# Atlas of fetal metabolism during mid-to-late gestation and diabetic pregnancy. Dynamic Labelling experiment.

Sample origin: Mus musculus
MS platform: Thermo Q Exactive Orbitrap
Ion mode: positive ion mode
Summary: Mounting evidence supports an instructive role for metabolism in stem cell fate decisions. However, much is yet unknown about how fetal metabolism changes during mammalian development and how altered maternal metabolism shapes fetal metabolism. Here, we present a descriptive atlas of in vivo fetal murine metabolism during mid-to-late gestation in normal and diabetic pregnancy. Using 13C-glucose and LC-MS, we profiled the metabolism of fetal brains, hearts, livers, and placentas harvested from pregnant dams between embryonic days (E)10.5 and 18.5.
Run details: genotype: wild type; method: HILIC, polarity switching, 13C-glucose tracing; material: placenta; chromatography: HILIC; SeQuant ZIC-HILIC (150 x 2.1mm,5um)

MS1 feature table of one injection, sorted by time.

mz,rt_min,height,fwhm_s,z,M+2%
370.025,0.41,3.4e3,84,-,-
249.184,0.41,3.2e3,23,-,-
537.014,0.41,2.7e3,23,-,-
212.109,0.46,9.9e3,33,-,-
289.139,0.46,2.9e3,33,-,-
96.081,0.51,4.3e3,80,-,-
216.122,0.51,2.5e3,33,-,-
141.113,0.62,1.7e4,43,-,-
328.201,0.62,2.8e3,57,-,-
181.158,0.62,2.7e3,23,-,-
541.982,0.62,2.6e3,13,-,-
235.074,0.62,2.4e3,27,-,-
143.070,0.68,3.3e3,20,-,-
503.122,0.68,3.1e3,57,-,-
152.070,0.68,3.1e3,44,-,-
309.180,0.68,2.6e3,50,-,-
302.890,0.68,2.5e3,34,-,-
664.454,0.68,2.3e3,47,-,-
645.125,0.68,2.2e3,34,-,-
137.071,0.73,3.1e3,40,-,-
308.196,0.80,3.1e3,57,-,-
278.202,0.80,3.0e3,37,-,-
294.133,0.80,2.4e3,30,-,-
218.102,0.80,2.4e3,67,-,-
212.109,0.85,1.1e4,61,-,-
181.086,0.85,2.8e3,23,-,-
170.081,0.90,2.8e3,27,-,-
356.061,0.90,2.7e3,37,-,-
225.184,0.90,2.6e3,37,-,-
280.162,0.90,2.5e3,34,-,-
187.225,0.96,3.4e3,13,-,-
126.066,0.96,2.9e3,50,-,-
112.017,0.96,2.1e3,40,-,-
212.105,1.02,2.2e4,64,-,-
322.909,1.02,6.4e3,94,-,-
397.915,1.02,3.3e3,54,-,-
299.159,1.02,3.0e3,44,-,-
284.149,1.02,2.6e3,23,-,-
143.154,1.07,1.1e4,44,-,-
112.076,1.07,8.7e3,27,-,-
72.081,1.07,6.6e3,97,-,-
294.032,1.07,6.2e3,60,-,-
380.868,1.07,4.1e3,54,-,-
139.086,1.07,3.6e3,37,-,-
295.165,1.07,3.1e3,27,-,-
253.216,1.07,2.8e3,47,-,-
101.108,1.07,2.7e3,54,-,-
277.179,1.07,2.7e3,24,-,-
254.174,1.07,2.4e3,34,-,-
80.948,1.13,5.2e3,60,-,-
242.222,1.13,3.4e3,44,-,-
108.045,1.13,2.5e3,30,-,-
292.035,1.19,1.6e4,60,-,-
541.982,1.19,3.5e3,27,-,-
200.201,1.19,3.2e3,44,-,-
148.112,1.19,2.9e3,57,-,-
169.097,1.19,2.6e3,44,-,-
349.993,1.19,2.3e3,30,-,-
176.107,1.24,2.9e3,27,-,-
148.060,1.24,2.5e3,24,-,-
313.983,1.30,3.7e3,80,-,-
196.097,1.30,2.9e3,77,-,-
124.051,1.30,2.7e3,37,-,-
112.125,1.35,5.8e3,27,-,-
130.032,1.35,3.5e3,20,-,-
316.187,1.35,3.1e3,77,-,-
138.017,1.35,2.9e3,30,-,-
222.148,1.35,2.4e3,37,-,-
504.860,1.41,4.0e3,50,-,-
615.988,1.41,3.9e3,64,-,-
148.097,1.41,3.3e3,40,-,-
382.039,1.41,3.2e3,47,-,-
486.279,1.41,3.0e3,40,-,-
518.899,1.47,4.4e3,40,-,-
163.039,1.47,3.1e3,64,-,-
168.149,1.47,3.1e3,54,-,-
150.112,1.47,2.3e3,20,-,-
212.061,1.52,3.1e3,27,-,-
244.190,1.52,2.8e3,17,-,-
112.109,1.58,3.5e4,16,-,-
112.108,1.63,4.1e4,68,-,-
299.257,1.68,8.5e4,19,-,-
812.542,1.68,4.1e4,15,-,-
112.115,1.73,8.9e4,29,-,-
780.551,1.73,8.9e4,16,1,-
830.567,1.73,6.7e4,13,-,-
72.043,1.73,5.4e4,9,-,-
219.174,1.73,2.6e4,35,-,-
128.107,1.78,9.3e4,29,-,-
196.169,1.78,9.3e4,9,-,-
182.154,1.78,8.8e4,22,-,-
383.217,1.78,8.5e4,122,-,-
175.148,1.78,8.1e4,13,-,-
756.551,1.78,7.8e4,16,-,-
119.086,1.78,7.7e4,26,-,-
168.138,1.78,7.7e4,19,-,-
154.122,1.78,7.7e4,13,-,-
167.143,1.78,7.2e4,13,-,-
834.597,1.78,7.0e4,16,1,-
313.143,1.78,6.9e4,28,-,-
121.065,1.78,6.6e4,15,-,-
161.132,1.78,6.5e4,13,-,-
133.101,1.78,6.3e4,22,-,-
137.132,1.78,5.5e4,16,-,-
832.581,1.78,5.5e4,19,1,-
147.117,1.78,5.3e4,19,-,-
388.195,1.78,5.1e4,9,-,-
83.061,1.78,4.9e4,38,-,-
281.247,1.78,4.8e4,16,-,-
766.572,1.78,4.7e4,19,-,-
195.174,1.78,4.6e4,9,-,-
706.536,1.78,3.8e4,16,-,-
730.536,1.78,3.6e4,13,-,-
117.070,1.78,3.6e4,26,-,-
140.107,1.78,3.4e4,26,-,-
768.587,1.78,2.7e4,13,-,-
83.086,1.78,2.5e4,22,-,-
111.081,1.83,9.8e4,22,-,-
725.555,1.83,7.5e4,12,-,-
158.154,1.83,6.9e4,15,-,-
361.273,1.83,6.3e4,22,-,-
193.159,1.83,6.3e4,13,-,-
179.143,1.83,4.8e4,19,-,-
171.101,1.83,3.5e4,29,-,-
172.152,1.83,2.9e4,29,-,-
93.070,1.83,2.3e4,35,-,-
313.273,1.83,2.0e4,16,-,-
308.222,1.89,8.7e4,15,-,-
277.216,1.89,6.1e4,15,-,-
97.065,1.89,5.5e4,22,-,-
109.065,1.89,5.2e4,26,-,-
326.232,1.89,5.1e4,12,-,-
115.075,1.89,4.8e4,22,-,-
209.117,1.89,4.7e4,16,-,-
139.075,1.89,4.5e4,22,-,-
353.206,1.89,4.5e4,118,-,-
193.122,1.89,4.1e4,22,-,-
237.148,1.89,3.9e4,13,-,-
177.127,1.89,3.8e4,12,-,-
242.175,1.89,3.8e4,13,-,-
181.122,1.89,3.4e4,22,-,-
165.091,1.89,3.0e4,26,-,-
536.164,1.89,2.8e4,22,-,-
279.159,1.89,2.6e4,35,-,-
199.169,1.89,2.5e4,48,-,-
147.080,1.89,2.5e4,42,-,-
290.268,1.89,2.3e4,22,-,-
183.101,1.94,7.4e4,16,-,-
151.112,1.94,7.3e4,22,-,-
169.086,1.94,6.9e4,19,-,-
313.175,1.94,6.2e4,122,-,-
205.086,1.94,5.4e4,148,-,-
211.133,1.94,5.2e4,16,-,-
112.116,1.94,5.1e4,26,-,-
400.243,1.94,4.5e4,122,-,-
165.127,1.94,4.1e4,22,-,-
127.112,1.94,3.1e4,26,-,-
213.159,1.94,2.5e4,29,-,-
187.096,1.94,2.0e4,19,-,-
117.091,1.94,1.9e4,20,-,-
210.149,1.99,8.4e4,16,-,-
153.127,1.99,7.1e4,26,-,-
122.096,1.99,6.8e4,10,-,-
141.091,1.99,5.6e4,26,-,-
111.117,1.99,5.0e4,26,-,-
213.112,1.99,2.9e4,10,-,-
240.142,1.99,2.9e4,10,-,-
200.128,1.99,2.6e4,13,-,-
157.086,1.99,2.0e4,16,-,-
230.139,1.99,1.9e4,20,-,-
135.080,2.04,9.8e4,13,-,-
152.107,2.04,9.3e4,10,-,-
195.122,2.04,9.3e4,10,-,-
174.149,2.04,9.1e4,13,-,-
99.056,2.04,8.8e4,10,-,-
349.236,2.04,8.7e4,10,-,-
202.144,2.04,8.1e4,20,-,-
237.123,2.04,7.8e4,13,-,-
172.097,2.04,7.5e4,20,-,-
212.086,2.04,6.5e4,23,-,-
104.053,2.04,6.4e4,10,-,-
166.086,2.04,6.4e4,10,-,-
228.123,2.04,5.6e4,13,-,-
144.102,2.04,5.3e4,36,-,-
152.070,2.04,5.2e4,19,-,-
300.289,2.04,4.9e4,26,-,-
154.086,2.04,4.8e4,23,-,-
244.154,2.04,4.6e4,19,-,-
143.106,2.04,4.6e4,19,-,-
131.085,2.04,4.3e4,13,-,-
214.143,2.04,4.3e4,13,-,-
257.149,2.04,4.1e4,38,-,-
124.087,2.04,4.0e4,10,-,-
185.117,2.04,3.7e4,16,-,-
213.123,2.04,3.7e4,19,-,-
191.106,2.04,3.6e4,10,-,-
199.096,2.04,3.6e4,10,-,-
314.149,2.04,3.5e4,10,-,-
173.081,2.04,3.1e4,38,-,-
198.112,2.04,2.5e4,23,-,-
212.128,2.04,2.3e4,13,-,-
176.128,2.04,2.2e4,13,-,-
111.092,2.04,2.1e4,13,-,-
155.070,2.04,1.9e4,17,-,-
95.061,2.10,8.3e4,190,-,-
190.107,2.10,8.2e4,26,-,-
128.953,2.10,6.1e4,78,-,-
90.092,2.10,6.0e4,210,-,-
194.117,2.10,5.4e4,29,-,-
186.123,2.10,4.8e4,54,-,-
267.133,2.10,4.5e4,23,-,-
445.164,2.10,4.1e4,23,-,-
126.091,2.10,3.1e4,58,-,-
158.081,2.10,3.0e4,29,-,-
209.068,2.10,2.7e4,26,-,-
255.131,2.10,2.1e4,20,-,-
180.065,2.10,1.7e4,20,-,-
154.044,2.10,1.6e4,39,-,-
187.126,2.10,1.5e4,36,-,-
112.076,2.10,1.4e4,133,-,-
227.175,2.16,5.2e4,23,-,-
215.076,2.16,1.7e4,26,-,-
171.065,2.16,1.0e4,22,-,-
300.180,2.16,9.0e3,36,-,-
205.064,2.21,8.9e4,33,-,-
141.113,2.21,3.1e4,133,-,-
151.096,2.21,3.0e4,29,-,-
177.032,2.21,3.0e4,22,-,-
146.060,2.21,1.4e4,16,-,-
198.052,2.27,8.3e4,13,-,-
206.138,2.27,7.7e4,26,1,-
222.052,2.27,3.6e4,13,-,-
247.107,2.27,1.5e4,32,-,-
124.076,2.27,1.1e4,119,-,-
168.149,2.27,8.0e3,29,-,-
277.118,2.27,7.0e3,19,-,-
201.102,2.27,5.3e3,16,-,-
208.154,2.32,6.5e4,36,1,-
190.050,2.32,4.8e4,29,1,-
112.051,2.32,3.5e4,22,-,-
143.081,2.32,2.7e4,22,-,-
134.081,2.32,2.1e4,23,-,-
173.128,2.32,1.2e4,22,-,-
243.087,2.32,1.1e4,23,-,-
322.909,2.32,7.7e3,90,-,-
515.986,2.32,7.4e3,65,-,-
294.032,2.32,7.2e3,22,-,-
116.107,2.32,6.1e3,33,-,-
148.042,2.37,9.9e4,46,1,-
136.062,2.37,8.3e4,26,-,-
221.169,2.37,4.5e4,16,2,-
509.183,2.37,1.2e4,20,-,-
256.074,2.37,1.1e4,23,-,-
101.079,2.37,6.1e3,13,-,-
248.174,2.37,5.7e3,49,-,-
176.037,2.42,3.2e4,55,-,-
220.132,2.42,2.0e4,129,-,-
402.069,2.42,1.1e4,20,-,-
102.037,2.42,7.7e3,39,-,-
218.174,2.42,5.8e3,23,-,-
86.060,2.48,6.9e4,29,-,-
124.087,2.48,3.6e4,23,-,-
155.081,2.48,8.0e3,84,-,-
228.029,2.48,8.0e3,36,-,-
265.079,2.48,7.3e3,20,-,-
127.050,2.53,4.2e4,29,-,-
125.071,2.53,3.9e4,26,-,-
199.107,2.53,6.8e3,74,-,-
88.076,2.59,8.0e4,36,-,-
130.086,2.59,7.9e4,23,-,-
123.049,2.59,5.3e4,20,-,-
123.069,2.59,1.8e4,13,-,-
113.119,2.59,7.7e3,55,-,-
112.120,2.59,7.3e3,42,-,-
131.016,2.59,6.0e3,36,-,-
316.068,2.59,6.0e3,62,-,-
96.064,2.59,4.2e3,26,-,-
144.982,2.64,7.7e4,132,-,-
119.060,2.64,2.2e4,16,-,-
161.092,2.64,2.1e4,39,-,-
80.050,2.64,2.0e4,23,-,-
177.066,2.64,1.2e4,26,-,-
108.045,2.64,1.0e4,39,-,-
130.065,2.64,9.4e3,58,-,-
252.108,2.64,8.7e3,33,-,-
175.047,2.64,7.7e3,20,-,-
167.092,2.64,7.3e3,16,-,-
112.125,2.64,5.5e3,39,-,-
112.108,2.70,4.1e4,84,-,-
146.980,2.70,3.5e4,126,-,-
121.966,2.70,1.2e4,110,-,-
154.097,2.70,7.4e3,23,-,-
112.099,2.70,6.2e3,93,-,-
314.304,2.70,5.9e3,23,-,-
220.182,2.70,4.9e3,42,-,-
113.109,2.75,2.2e4,74,-,-
233.092,2.75,9.5e3,26,-,-
96.045,2.75,8.3e3,20,-,-
344.221,2.75,7.8e3,32,-,-
159.076,2.75,6.5e3,71,-,-
314.178,2.75,5.4e3,29,-,-
310.310,2.75,4.5e3,29,-,-
214.107,2.75,4.2e3,26,-,-
170.092,2.81,2.1e4,33,-,-
250.093,2.81,1.7e4,23,-,-
178.143,2.81,7.4e3,33,-,-
158.027,2.86,1.0e4,42,-,-
208.133,2.86,8.4e3,49,-,-
143.126,2.86,6.0e3,16,-,-
147.076,2.91,2.8e4,26,-,-
128.070,2.91,2.1e4,90,-,-
261.120,2.91,1.7e4,110,-,-
304.899,2.91,1.3e4,97,-,-
122.024,2.91,1.1e4,13,-,-
280.153,2.91,7.1e3,55,-,-
232.117,2.91,6.8e3,87,-,-
227.139,2.91,6.7e3,74,-,-
254.117,2.91,6.7e3,26,-,-
140.034,2.91,6.3e3,32,-,-
146.060,2.91,5.9e3,22,-,-
185.092,2.91,5.7e3,32,-,-
117.070,2.91,5.6e3,26,-,-
204.032,2.97,4.9e4,36,-,-
121.040,2.97,2.8e4,32,-,-
284.330,2.97,2.1e4,22,-,-
253.117,2.97,1.9e4,32,-,-
234.152,2.97,1.7e4,19,-,-
294.144,2.97,1.2e4,42,-,-
238.107,2.97,1.1e4,45,-,-
148.034,2.97,9.5e3,45,-,-
109.032,2.97,8.1e3,13,-,-
100.022,2.97,8.0e3,58,-,-
224.127,2.97,7.5e3,87,-,-
140.082,2.97,6.9e3,23,-,-
416.027,2.97,6.7e3,93,-,-
249.090,2.97,6.5e3,13,-,-
256.148,2.97,6.1e3,23,-,-
146.027,3.02,6.7e4,52,-,-
244.154,3.02,4.6e4,58,1,-
169.061,3.02,3.1e4,64,-,-
258.073,3.02,1.7e4,48,-,-
170.081,3.02,1.4e4,48,-,-
248.128,3.02,1.1e4,22,-,-
391.959,3.02,1.1e4,109,-,-
346.221,3.02,8.7e3,97,-,-
601.332,3.02,8.7e3,48,-,-
221.095,3.02,8.6e3,62,-,-
273.045,3.02,8.4e3,16,-,-
377.144,3.02,8.2e3,35,-,-
286.102,3.02,8.1e3,26,-,-
305.085,3.02,7.8e3,19,-,-
122.060,3.02,7.6e3,87,-,-
99.044,3.02,7.1e3,65,-,-
224.091,3.02,7.0e3,22,-,-
319.164,3.02,6.8e3,32,-,-
117.055,3.02,6.8e3,16,-,-
462.145,3.02,6.7e3,68,-,-
102.128,3.02,5.3e3,58,-,-
215.164,3.02,4.2e3,36,-,-
189.123,3.08,7.1e4,39,1,-
266.138,3.08,5.5e4,52,1,-
113.035,3.08,4.3e4,32,-,-
154.061,3.08,3.9e4,32,-,-
212.086,3.08,3.1e4,45,-,-
206.117,3.08,2.7e4,35,-,-
405.198,3.08,1.8e4,116,-,-
204.086,3.08,1.8e4,58,-,-
280.128,3.08,1.5e4,23,-,-
180.088,3.08,1.5e4,32,-,-
288.180,3.08,1.4e4,45,-,-
235.074,3.08,9.9e3,64,-,-
433.330,3.08,7.5e3,78,-,-
302.110,3.08,7.0e3,29,-,-
187.144,3.08,5.3e3,19,-,-
166.107,3.08,5.2e3,49,-,-
182.081,3.08,5.1e3,32,-,-
206.048,3.13,5.7e4,81,-,-
206.081,3.13,5.0e4,16,-,-
239.102,3.13,1.7e4,26,-,-
160.042,3.13,1.7e4,48,-,-
283.103,3.13,1.7e4,29,-,-
113.071,3.13,1.6e4,29,-,-
396.915,3.13,1.4e4,110,-,-
382.876,3.13,1.1e4,100,-,-
300.927,3.13,9.0e3,100,-,-
346.072,3.13,8.0e3,48,-,-
209.128,3.13,5.1e3,32,-,-
219.134,3.18,8.8e4,45,1,-
160.133,3.18,4.5e4,45,-,-
269.160,3.18,2.3e4,29,-,-
244.932,3.18,1.4e4,87,-,-
211.105,3.18,1.0e4,58,-,-
241.115,3.18,9.2e3,39,-,-
254.102,3.18,7.8e3,39,-,-
242.112,3.18,7.5e3,61,-,-
251.105,3.18,6.0e3,22,-,-
156.102,3.24,5.1e4,94,-,-
178.053,3.24,1.9e4,48,-,-
247.115,3.24,1.7e4,29,-,-
312.129,3.24,1.5e4,32,-,-
